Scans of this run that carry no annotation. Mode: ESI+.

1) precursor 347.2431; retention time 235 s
306.1229 ... 100,
283.1216 ... 42,
327.1171 ... 35,
324.1339 ... 31,
347.2419 ... 31,
239.0755 ... 27,
329.1746 ... 27,
248.0805 ... 21,
306.1457 ... 21,
265.1111 ... 9,
288.1595 ... 9,
283.1576 ... 9,
305.1194 ... 8,
329.1398 ... 8,
306.1688 ... 8,
231.0969 ... 8,
229.1438 ... 8,
326.1767 ... 7,
336.1222 ... 7,
195.1017 ... 6,
211.1329 ... 6,
301.1681 ... 6,
301.1315 ... 5,
343.2656 ... 5,
91.9264 ... 5,
298.8418 ... 5,
329.2115 ... 5,
268.0345 ... 5

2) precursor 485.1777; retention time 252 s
485.1770 ... 100,
476.1700 ... 32,
467.1653 ... 14,
476.6714 ... 13,
467.6671 ... 6,
317.0631 ... 4,
130.0652 ... 4,
147.0805 ... 2,
458.1603 ... 2,
121.0649 ... 1,
139.0503 ... 1,
458.6624 ... 1,
428.1017 ... 1,
170.0602 ... 1,
475.6744 ... 1

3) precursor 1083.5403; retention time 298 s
1083.5409 ... 100,
1065.5306 ... 77,
945.4980 ... 32,
210.0876 ... 15,
1047.5197 ... 7,
874.4610 ... 3,
826.4245 ... 3,
688.3811 ... 2

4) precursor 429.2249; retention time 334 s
429.2254 ... 100,
359.0293 ... 5,
371.1632 ... 3,
371.2532 ... 3,
346.7892 ... 3,
317.1862 ... 2,
388.2537 ... 2,
316.1840 ... 2,
312.2978 ... 2,
388.2912 ... 1,
383.2561 ... 1,
272.1575 ... 1,
301.1407 ... 1,
383.2919 ... 1,
315.1810 ... 1,
388.1785 ... 1,
165.0914 ... 1,
311.2948 ... 1,
347.7892 ... 1,
80.9481 ... 1

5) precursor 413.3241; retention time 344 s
413.3244 ... 100,
372.1669 ... 3,
372.2964 ... 3,
372.2581 ... 1

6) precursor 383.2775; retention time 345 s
383.2774 ... 100,
271.1540 ... 9,
99.0918 ... 2,
165.0913 ... 1,
355.3690 ... 1,
342.2122 ... 1

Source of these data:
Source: Methylobacter tundripaludum
Instrument: Q-Exactive
Preparation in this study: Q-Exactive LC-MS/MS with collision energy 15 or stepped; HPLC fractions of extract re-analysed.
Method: collision energy 15
Study: Methylobacter Natural Product Discovery
